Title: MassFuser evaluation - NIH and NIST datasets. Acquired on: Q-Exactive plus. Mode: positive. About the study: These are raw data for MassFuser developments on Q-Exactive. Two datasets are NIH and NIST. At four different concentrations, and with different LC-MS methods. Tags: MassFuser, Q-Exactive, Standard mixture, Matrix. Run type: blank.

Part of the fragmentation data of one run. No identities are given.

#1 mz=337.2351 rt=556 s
>60%: 337.235 | 5-25%: 130.924; 264.795; 296.150; 319.082

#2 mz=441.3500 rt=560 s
>60%: 441.345 | 5-25%: 59.050 | <5%: 79.958; 178.122

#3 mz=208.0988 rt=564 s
>60%: 84.960 | 25-60%: 143.997 | 5-25%: 102.970; 120.981; 125.986; 149.060 | <5%: 57.070

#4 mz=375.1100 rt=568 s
>60%: 375.108 | 25-60%: 360.085 | 5-25%: 54.902; 56.922; 81.071; 117.032; 188.033; 234.252; 345.062; 351.150

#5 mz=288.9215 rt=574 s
>60%: 90.977 | 25-60%: 158.964; 220.935 | 5-25%: 64.978; 71.049; 106.086; 124.088; 139.096; 147.173 | <5%: 59.995; 67.055; 67.883; 78.919; 81.109; 88.076

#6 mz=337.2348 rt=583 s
>60%: 337.234 | 5-25%: 80.948 | <5%: 55.026

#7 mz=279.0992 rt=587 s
>60%: 149.023 | 25-60%: 80.948 | 5-25%: 57.070; 90.977; 92.073; 153.827; 181.888; 219.057

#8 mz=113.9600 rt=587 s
>60%: 71.029 | 5-25%: 72.937; 80.035; 90.948; 91.001; 96.081; 99.006 | <5%: 62.024; 90.001

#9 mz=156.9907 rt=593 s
>60%: 105.073; 115.964; 125.003 | 25-60%: 97.008; 106.992 | 5-25%: 56.965; 58.066; 74.931; 74.938; 92.948; 133.104; 133.975 | <5%: 77.042; 78.997; 87.063; 93.037; 106.073

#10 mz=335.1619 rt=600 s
>60%: 335.161 | 5-25%: 103.746; 154.410 | <5%: 59.714; 69.650; 72.198; 73.314; 75.086

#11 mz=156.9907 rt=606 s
>60%: 105.073; 115.964; 125.003 | 25-60%: 97.008; 106.992 | 5-25%: 56.965; 58.066; 74.931; 74.938; 78.997; 133.104; 133.975

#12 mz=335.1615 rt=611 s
>60%: 335.161 | <5%: 50.080; 51.924; 52.072; 52.075; 87.930; 197.105; 199.036; 199.056

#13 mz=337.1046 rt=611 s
>60%: 337.105 | <5%: 71.028; 249.086

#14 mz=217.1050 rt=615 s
>60%: 217.105 | 5-25%: 80.948; 123.024; 157.026; 181.101; 186.029; 199.111 | <5%: 90.977; 116.003

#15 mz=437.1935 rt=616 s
>60%: 437.193 | 5-25%: 176.981 | <5%: 184.902; 202.166; 224.180; 274.769

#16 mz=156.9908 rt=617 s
>60%: 105.073; 115.964; 125.003 | 25-60%: 97.008; 106.992; 133.105; 133.975 | 5-25%: 58.066; 74.931; 74.938; 92.948; 126.955 | <5%: 77.042; 97.065; 111.080; 113.964; 131.974

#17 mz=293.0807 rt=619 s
>60%: 293.080 | 25-60%: 278.057 | 5-25%: 115.964; 277.049 | <5%: 59.081; 62.957; 83.987; 90.977; 94.109; 130.132; 136.009; 222.260; 229.992; 247.121; 247.967

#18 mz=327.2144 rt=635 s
>60%: 327.214 | 5-25%: 98.984 | <5%: 74.881; 145.969

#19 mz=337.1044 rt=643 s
>60%: 337.104 | <5%: 80.948; 94.859; 127.951

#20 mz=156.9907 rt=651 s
>60%: 115.964; 125.003 | 25-60%: 74.938; 97.008; 105.073; 106.992; 133.975 | 5-25%: 58.066; 74.931; 78.997; 133.105 | <5%: 77.042; 133.951

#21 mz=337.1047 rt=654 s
>60%: 337.105 | <5%: 80.948; 213.259; 274.132

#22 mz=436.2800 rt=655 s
>60%: 436.285 | 25-60%: 176.981 | 5-25%: 184.001; 246.178; 249.294; 302.044

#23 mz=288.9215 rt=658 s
>60%: 90.977 | 25-60%: 158.965 | 5-25%: 149.081; 164.171; 190.968; 204.128; 213.135; 220.935; 242.908; 275.023 | <5%: 84.960; 91.054; 122.075

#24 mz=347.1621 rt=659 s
>60%: 347.159 | 5-25%: 76.044; 80.948; 96.996; 159.143; 174.129; 316.234 | <5%: 77.017

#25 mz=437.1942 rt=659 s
>60%: 437.195 | 5-25%: 160.986; 176.981; 320.186 | <5%: 123.033; 138.014; 370.942

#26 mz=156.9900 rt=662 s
>60%: 105.073; 115.964; 125.003 | 25-60%: 74.938; 97.008; 106.992 | 5-25%: 56.965; 58.066; 74.931; 78.997; 92.948; 97.065; 133.104; 133.975

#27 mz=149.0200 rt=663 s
>60%: 149.024 | 25-60%: 105.034; 121.029; 122.019; 126.972 | 5-25%: 67.935; 86.026; 88.024; 91.054; 95.031; 99.004; 105.963; 116.967; 121.966; 132.004; 140.952 | <5%: 118.943

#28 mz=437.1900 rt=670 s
>60%: 437.193 | 5-25%: 176.981 | <5%: 60.041; 127.099; 221.155

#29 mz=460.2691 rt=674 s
>60%: 119.086 | 25-60%: 135.080 | 5-25%: 176.981; 436.284 | <5%: 437.285

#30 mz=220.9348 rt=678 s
>60%: 57.070; 90.977 | 5-25%: 165.091

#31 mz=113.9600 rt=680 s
>60%: 71.029 | 5-25%: 72.937; 80.035; 90.001; 90.948; 91.001; 99.006; 100.006 | <5%: 62.024; 100.024

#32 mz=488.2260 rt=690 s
>60%: 419.178 | 25-60%: 401.167 | 5-25%: 80.948; 420.180; 437.188; 442.194 | <5%: 179.991; 225.234

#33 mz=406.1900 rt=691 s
>60%: 227.071; 245.081 | 25-60%: 57.070; 329.139 | 5-25%: 85.065; 105.042; 174.987; 340.338; 362.184

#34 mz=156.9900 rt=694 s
>60%: 115.964; 125.003 | 25-60%: 74.938; 97.008; 105.073; 106.992; 133.975 | 5-25%: 58.066; 74.931; 92.948; 133.104 | <5%: 78.997; 126.955; 148.018

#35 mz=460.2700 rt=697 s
>60%: 119.086 | 5-25%: 135.080; 160.986; 176.981; 436.285 | <5%: 120.089; 360.771

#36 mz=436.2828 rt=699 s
>60%: 436.282 | 25-60%: 176.981 | 5-25%: 111.851; 124.144; 160.986; 395.254

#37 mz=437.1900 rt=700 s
>60%: 437.192 | 5-25%: 57.936; 89.060; 140.862; 157.165; 176.981; 317.115; 358.901 | <5%: 96.088; 150.814

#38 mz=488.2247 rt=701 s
>60%: 419.177 | 25-60%: 401.168 | 5-25%: 420.182; 424.185; 437.189; 442.197

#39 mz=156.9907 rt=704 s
>60%: 115.964; 125.003 | 25-60%: 74.938; 97.008; 105.073; 106.992; 133.975 | 5-25%: 53.940; 56.966; 58.066; 74.931; 92.948; 126.956; 133.104 | <5%: 77.042; 139.076

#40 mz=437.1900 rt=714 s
>60%: 437.193 | 5-25%: 61.995; 71.048; 160.987; 165.126; 176.981; 194.991; 195.124; 222.799; 362.212
